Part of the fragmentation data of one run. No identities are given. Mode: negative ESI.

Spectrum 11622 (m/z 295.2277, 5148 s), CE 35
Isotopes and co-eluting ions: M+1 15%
171.0887:5 183.1498:2 185.0822:78 223.2538:8 237.1998:4 251.2632:1 277.2604:100

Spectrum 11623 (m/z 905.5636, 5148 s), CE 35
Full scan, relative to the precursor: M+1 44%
310.8968:13 356.0902:9 452.4349:89 509.0963:13 548.2523:28 565.1623:25 580.6955:100 581.8135:21 591.0762:19 604.4553:8 670.3275:12 724.4837:76 725.8380:48 730.9029:10 742.6799:45 759.9468:9 827.3923:18 840.7624:18 852.7349:8 886.2984:16 887.5622:48 901.0966:33

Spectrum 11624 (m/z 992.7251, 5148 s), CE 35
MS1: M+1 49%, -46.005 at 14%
266.0254:23 473.0820:9 551.0642:27 688.8749:9 693.1511:12 696.4875:10 746.7545:10 773.3944:24 786.5427:43 826.4418:17 908.0806:11 937.8918:15 940.4417:9 945.0476:23 945.9279:100 946.5398:16 949.3682:5 956.7153:22 974.2654:14

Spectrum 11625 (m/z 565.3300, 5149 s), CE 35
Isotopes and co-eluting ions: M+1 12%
452.3955:3 504.3220:100 505.2955:40

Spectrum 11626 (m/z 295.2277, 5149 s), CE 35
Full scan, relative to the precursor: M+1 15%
171.0641:8 172.1472:2 183.2082:5 185.0860:90 186.1662:17 223.1955:7 237.1621:4 238.2547:1 277.2640:100 278.3429:40

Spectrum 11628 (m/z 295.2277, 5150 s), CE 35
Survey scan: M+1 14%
171.0517:6 183.1255:3 185.0610:86 223.1945:6 277.2521:100

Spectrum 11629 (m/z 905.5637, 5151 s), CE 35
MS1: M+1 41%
325.2791:25 374.3176:13 416.3808:11 452.3611:32 544.5237:19 563.1541:22 579.2390:13 580.6440:88 581.8295:54 609.4240:8 631.3870:10 649.4020:8 724.5970:100 782.4305:7 784.4845:45 818.2250:6 825.3575:30 835.5236:6 837.4280:7 868.0113:23 886.1562:21 887.7631:7

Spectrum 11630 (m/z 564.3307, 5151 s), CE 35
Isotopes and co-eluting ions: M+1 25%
452.4532:3 504.3156:100 505.3297:36

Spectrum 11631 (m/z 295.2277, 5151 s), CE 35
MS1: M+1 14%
171.0906:8 172.1804:2 183.1077:5 185.0709:100 186.0967:23 199.1761:1 223.1466:7 237.2585:4 251.2591:2 277.2296:99 278.2325:51

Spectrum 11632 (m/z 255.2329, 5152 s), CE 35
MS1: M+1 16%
83.0035:3 92.9597:5 141.9637:1 157.1953:3 160.8408:3 164.8664:1 171.1015:3 183.1072:6 197.1638:7 211.1999:58 213.0697:1 216.9093:5 219.0477:4 219.9012:5 226.2465:2 237.2108:100 238.0228:7 238.8082:2

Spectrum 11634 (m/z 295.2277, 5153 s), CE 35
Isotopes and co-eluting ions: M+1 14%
171.1834:6 183.1871:3 185.1665:94 223.1862:5 237.2517:4 277.2642:100

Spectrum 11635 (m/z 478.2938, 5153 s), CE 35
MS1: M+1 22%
214.0836:1 253.3100:1 281.3063:100

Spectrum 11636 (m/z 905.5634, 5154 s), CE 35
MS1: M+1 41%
283.2632:13 415.4316:13 430.4779:20 443.3906:7 580.5900:90 581.6306:10 641.3290:8 724.5538:41 732.5433:13 742.5394:100 743.9780:10 775.9930:31 807.3828:30 859.6075:39 867.5266:26 869.6230:22 886.3824:61 887.3851:20

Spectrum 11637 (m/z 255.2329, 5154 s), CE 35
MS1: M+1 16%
93.0503:3 128.8897:1 140.8537:2 155.0981:4 171.0984:3 197.1528:2 198.1490:4 209.0318:5 211.1238:71 216.8975:7 218.9172:5 226.8524:3 237.1950:100 238.0740:4

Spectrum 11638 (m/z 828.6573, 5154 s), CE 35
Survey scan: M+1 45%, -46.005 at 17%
308.9768:1 391.9556:3 416.9536:2 441.4981:5 449.2353:3 452.3504:5 462.2390:4 508.2560:7 510.4380:13 512.1479:3 528.7100:3 600.4952:3 603.4225:2 739.5059:2 743.5861:3 760.9521:1 772.4505:2 782.5895:100 790.2111:10 810.5925:9

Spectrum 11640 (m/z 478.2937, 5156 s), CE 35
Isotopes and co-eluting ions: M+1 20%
214.1551:2 281.3062:100 282.3385:34

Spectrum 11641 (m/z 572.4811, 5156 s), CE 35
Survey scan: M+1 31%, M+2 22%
168.1985:4 215.9357:5 272.1044:10 288.0889:17 295.8997:14 315.2176:4 321.2758:14 417.9619:8 436.2576:24 452.8100:5 455.5106:6 467.7045:24 504.3262:7 514.5706:6 526.3571:40 527.9660:15 534.2466:16 536.3235:100 542.1180:7 551.5912:8 554.5221:4 555.3170:18

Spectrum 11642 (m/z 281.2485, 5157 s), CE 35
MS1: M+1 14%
111.0689:4 175.0403:1 206.9477:4 219.2384:1 220.9266:8 222.0344:2 223.2498:4 225.1224:10 235.7929:4 236.9822:29 238.0371:22 239.2528:28 243.9562:13 244.7458:11 245.8604:61 247.2429:5 253.3014:10 254.2548:9 263.1804:100 263.8067:3 265.0726:19 266.0501:9

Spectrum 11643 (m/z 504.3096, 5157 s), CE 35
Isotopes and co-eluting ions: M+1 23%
242.1815:3 279.2690:100 468.1469:9 469.2321:3

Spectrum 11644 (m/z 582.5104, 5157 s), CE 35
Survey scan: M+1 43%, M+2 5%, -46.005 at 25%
360.1708:1 470.1868:1 478.3153:2 481.5109:3 536.5201:100 545.5316:1 546.3584:4 562.5966:1

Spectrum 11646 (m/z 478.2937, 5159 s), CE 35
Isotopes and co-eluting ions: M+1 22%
214.0798:2 281.3204:100 282.2874:26

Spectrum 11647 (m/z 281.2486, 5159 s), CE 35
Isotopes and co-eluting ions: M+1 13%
155.1962:8 169.0571:4 182.9945:3 183.8810:2 197.0442:8 225.2827:2 235.2788:5 235.9923:5 236.8869:51 239.1995:22 242.9432:3 243.8824:45 244.9366:50 245.8884:77 263.2166:100 264.0831:8 265.0865:61 266.1639:18

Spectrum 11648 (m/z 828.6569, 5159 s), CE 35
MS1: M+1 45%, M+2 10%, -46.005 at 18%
311.1172:3 347.2550:2 351.9479:5 468.1738:3 478.4833:3 510.3882:10 536.3135:3 594.3129:1 624.1046:2 706.4605:3 718.4987:3 719.5558:3 741.8994:2 744.4698:4 760.5582:6 767.2372:5 770.4594:1 782.6151:100 792.0757:1 810.7812:2

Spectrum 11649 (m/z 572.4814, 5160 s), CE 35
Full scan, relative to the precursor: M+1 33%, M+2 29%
206.7698:9 218.0952:14 239.8817:9 241.1020:13 293.1544:12 298.2377:9 331.0225:10 402.2448:10 444.0209:11 457.5026:12 482.2400:27 496.2271:10 497.7136:19 500.1451:23 512.5250:8 526.0844:42 528.1451:18 534.3072:33 536.1940:100 544.4602:25 554.2264:20 555.3174:57

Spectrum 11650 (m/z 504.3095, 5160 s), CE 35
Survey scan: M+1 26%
242.1734:2 279.2483:100 466.1927:1 468.3235:9

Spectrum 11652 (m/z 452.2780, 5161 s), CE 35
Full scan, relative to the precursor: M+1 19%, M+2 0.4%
196.0720:2 214.0794:1 255.2441:100

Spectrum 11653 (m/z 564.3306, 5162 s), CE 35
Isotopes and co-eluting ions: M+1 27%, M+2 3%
279.3577:2 504.3200:100

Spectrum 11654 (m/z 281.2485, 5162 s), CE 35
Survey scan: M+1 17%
96.9569:2 113.0151:2 126.9163:4 143.1678:3 153.0697:5 157.1759:3 167.1576:4 183.1371:6 196.9169:8 221.0169:5 223.1891:12 225.2033:6 237.1800:76 243.0850:8 243.8078:37 244.9026:30 245.9660:55 253.1494:6 262.2340:9 263.0802:100 265.0666:81 266.2675:9

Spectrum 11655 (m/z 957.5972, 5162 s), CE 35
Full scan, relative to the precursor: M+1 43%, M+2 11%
311.2701:23 385.2569:61 477.2010:94 478.3566:29 600.2744:80 729.3723:66 826.3289:80 907.2649:40 920.8029:100 921.5049:68 939.6245:59

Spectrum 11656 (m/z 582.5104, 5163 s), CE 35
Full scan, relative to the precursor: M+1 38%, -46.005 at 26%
241.7822:1 300.1834:2 478.4661:3 536.6076:100 544.3058:1 546.1395:4

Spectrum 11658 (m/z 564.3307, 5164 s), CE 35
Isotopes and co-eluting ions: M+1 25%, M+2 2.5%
279.3470:3 478.2657:1 504.4015:100

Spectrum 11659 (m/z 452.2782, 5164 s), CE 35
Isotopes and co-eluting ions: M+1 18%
196.0467:3 214.1234:1 255.2614:100

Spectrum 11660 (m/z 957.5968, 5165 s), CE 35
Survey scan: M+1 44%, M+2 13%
455.1286:17 478.4454:56 521.2039:24 556.3201:27 609.2488:17 627.4267:11 647.9069:14 661.2130:11 686.2728:21 715.5019:30 717.4651:89 735.1031:72 800.5656:33 852.1000:17 861.7825:100 867.6856:29 869.9219:66 880.6780:48 901.8952:17 915.7217:72 940.6382:20

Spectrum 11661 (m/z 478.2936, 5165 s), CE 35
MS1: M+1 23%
214.0732:2 281.3198:39 282.3082:100 283.3551:34

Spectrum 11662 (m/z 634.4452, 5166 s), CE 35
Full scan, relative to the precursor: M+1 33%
195.9640:4 199.2332:83 253.1353:2 255.1490:100 255.8017:4 308.9456:4 391.3926:1 396.2598:4 406.3727:1 415.0733:2 424.3420:15 434.1370:2 452.3345:14 544.2768:9 556.5484:4 582.6436:2 587.3735:3 588.1860:4 598.4962:4 604.6697:1 614.1409:2 616.6094:6

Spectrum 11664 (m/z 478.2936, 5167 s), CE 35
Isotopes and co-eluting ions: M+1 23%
214.0636:1 281.2988:100

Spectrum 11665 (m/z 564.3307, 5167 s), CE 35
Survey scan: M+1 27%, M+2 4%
279.3486:3 478.3149:2 504.3289:100

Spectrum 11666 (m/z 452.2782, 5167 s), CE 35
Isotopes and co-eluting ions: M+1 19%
196.0190:2 214.0858:2 255.2585:100

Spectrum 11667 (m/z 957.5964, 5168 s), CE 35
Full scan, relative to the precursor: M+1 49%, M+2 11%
476.6937:59 478.4114:100 502.6905:24 578.3941:23 590.5294:47 607.6188:57 625.1711:97 626.7202:30 784.5965:48 794.5307:52 841.8710:30 875.1417:25 884.5770:57 911.2564:62 918.9113:10 921.3842:79

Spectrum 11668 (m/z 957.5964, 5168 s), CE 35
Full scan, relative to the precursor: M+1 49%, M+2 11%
315.0265:55 353.3835:67 406.1924:14 477.8243:11 479.2522:37 495.4700:24 634.7283:52 651.4637:100 778.7697:34 780.0771:48 796.7443:51 826.6198:49 837.6331:89 852.7606:19 898.3574:11 908.3533:53 912.0997:25 920.0670:8

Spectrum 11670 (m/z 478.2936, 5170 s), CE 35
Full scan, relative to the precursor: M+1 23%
214.1574:1 281.2623:100

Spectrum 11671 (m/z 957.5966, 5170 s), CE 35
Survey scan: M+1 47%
352.3986:4 477.4178:9 532.4640:5 634.7430:100 733.4219:17 756.3605:8 778.4635:18 795.4197:5 796.5865:40 948.7839:9

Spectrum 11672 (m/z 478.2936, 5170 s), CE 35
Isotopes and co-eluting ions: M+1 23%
214.0631:2 281.3317:48 282.3202:100 283.2923:47

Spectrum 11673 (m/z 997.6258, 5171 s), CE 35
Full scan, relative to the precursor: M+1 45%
281.3170:12 478.4234:100 479.3672:2 480.6782:2 495.2796:2 536.9152:4 569.3480:5 640.3646:6 643.0121:1 644.6356:2 654.1652:1 796.7480:2 817.6443:3 891.4993:1 958.7363:14 959.5508:9 960.9620:4 961.7621:3 979.7335:3

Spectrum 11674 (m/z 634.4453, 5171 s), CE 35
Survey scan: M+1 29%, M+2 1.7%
196.1246:3 199.1973:91 227.1575:86 227.7909:1 255.2485:100 305.0430:1 348.7772:2 396.7754:5 406.1686:5 410.3197:2 424.2410:26 434.4645:10 452.4191:48 547.6534:1 588.3842:3 590.6104:4 596.5023:3 598.6212:2 607.2706:2 616.0829:6 616.9843:1

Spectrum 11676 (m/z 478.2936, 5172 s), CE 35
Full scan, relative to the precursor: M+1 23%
214.1394:1 281.2934:100

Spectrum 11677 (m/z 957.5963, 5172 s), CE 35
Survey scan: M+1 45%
423.1978:33 470.2827:24 504.5762:34 587.0127:22 742.7093:36 796.6369:73 804.7961:19 829.5792:49 848.3568:46 860.1219:39 912.4057:18 920.6962:24 922.1412:44 924.2026:100 942.7722:12

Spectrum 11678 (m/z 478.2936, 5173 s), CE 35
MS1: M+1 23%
214.0312:1 281.3441:38 282.2962:100 283.2940:17

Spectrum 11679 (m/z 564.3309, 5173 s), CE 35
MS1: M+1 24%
279.2612:1 504.3931:100 505.3573:34

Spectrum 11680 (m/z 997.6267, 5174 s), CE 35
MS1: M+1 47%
281.2389:19 283.2601:1 392.6528:3 441.2660:4 478.4305:100 479.2397:2 600.5140:1 781.1439:2 797.4194:2 857.0061:1 866.0288:1 890.6111:2 948.5223:2 951.2097:4 958.7665:12 959.6018:4 960.6581:11 961.7397:3 979.6572:2

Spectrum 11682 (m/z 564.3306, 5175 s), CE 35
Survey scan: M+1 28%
504.3347:100 505.3071:43

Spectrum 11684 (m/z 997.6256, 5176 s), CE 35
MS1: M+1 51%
281.2614:24 418.5137:2 478.3843:100 479.4693:3 504.3580:2 732.3228:6 760.6657:2 951.5333:1 953.7767:2 958.5444:17 959.7026:4 960.7655:20

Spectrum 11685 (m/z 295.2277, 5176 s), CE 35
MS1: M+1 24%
171.1724:3 183.2168:4 185.0741:61 195.1870:4 197.0610:4 209.1938:1 211.0793:1 223.2260:3 225.2271:24 233.0721:1 237.2704:7 251.2749:4 253.2934:1 259.1996:1 277.2949:100

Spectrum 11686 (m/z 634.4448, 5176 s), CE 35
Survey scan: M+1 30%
196.1164:1 199.1345:100 227.2615:70 289.3445:4 362.8462:1 376.3647:2 378.3112:5 396.4568:4 420.7703:1 424.3322:10 452.3734:35 471.8329:2 480.4221:5 530.2059:2 575.3792:1 576.1771:3 589.4532:1 591.3745:2 596.5273:1 605.0046:3 615.5634:1 616.7342:1

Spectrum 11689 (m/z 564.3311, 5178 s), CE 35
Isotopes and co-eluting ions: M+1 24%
279.2606:2 504.3480:100 505.3467:37

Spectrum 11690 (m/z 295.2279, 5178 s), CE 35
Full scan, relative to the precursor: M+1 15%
156.8323:2 171.1115:3 183.1659:4 185.0663:62 195.2252:3 197.1492:6 199.1115:1 211.1931:1 223.2015:2 225.1901:28 237.2277:7 251.2881:5 259.1392:1 265.2395:2 277.2922:100 279.2161:2

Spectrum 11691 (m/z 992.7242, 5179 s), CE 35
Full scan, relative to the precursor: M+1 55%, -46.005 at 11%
587.1931:5 629.4751:17 668.9857:7 748.3549:6 795.7089:23 836.6359:12 860.3165:6 872.8318:6 873.5500:9 937.0459:11 945.5920:48 946.3701:100

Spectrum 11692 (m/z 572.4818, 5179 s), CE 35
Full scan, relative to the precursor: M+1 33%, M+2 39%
231.1380:8 238.0298:3 246.8752:7 289.9742:19 329.6679:14 425.8253:7 438.1486:4 441.4379:19 442.7907:10 461.6868:4 467.3460:2 485.4878:7 498.3403:10 512.2584:4 513.7758:16 526.2106:32 528.2731:23 534.3360:32 536.2737:100 553.5219:4 554.7849:34 558.4781:8

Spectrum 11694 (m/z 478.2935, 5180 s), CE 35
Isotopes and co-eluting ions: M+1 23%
214.1969:1 281.3031:100 282.4030:47

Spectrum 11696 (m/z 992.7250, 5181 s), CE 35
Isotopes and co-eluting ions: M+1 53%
415.0125:29 491.1744:15 581.5854:10 670.5334:28 689.5825:8 735.2483:8 771.7496:14 837.3268:5 841.2902:14 872.8584:9 878.7542:13 934.6132:14 946.6343:100 956.7445:12

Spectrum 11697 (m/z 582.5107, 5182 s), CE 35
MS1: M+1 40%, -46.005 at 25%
360.0701:1 478.3593:2 510.0741:1 536.6018:100 546.3064:1 564.3286:1

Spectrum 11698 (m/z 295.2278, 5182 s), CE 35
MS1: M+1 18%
156.9926:2 171.0658:6 183.1280:12 185.1522:56 195.2165:6 197.1463:6 199.1406:2 209.2200:2 211.1411:2 223.2689:1 225.1144:39 237.1849:6 249.2994:2 258.8586:1 259.9325:2 267.2730:1 275.1733:2 277.2723:100 279.0645:2

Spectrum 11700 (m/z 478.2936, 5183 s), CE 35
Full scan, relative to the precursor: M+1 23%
214.1212:2 281.2942:100 282.2947:36

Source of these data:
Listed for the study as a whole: food metagenome, blank sample
Instrument: LTQ-FT (Thermo Fisher Scientific)
Sample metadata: organism: food metagenome; food: Cheese (Parmesan)
Project: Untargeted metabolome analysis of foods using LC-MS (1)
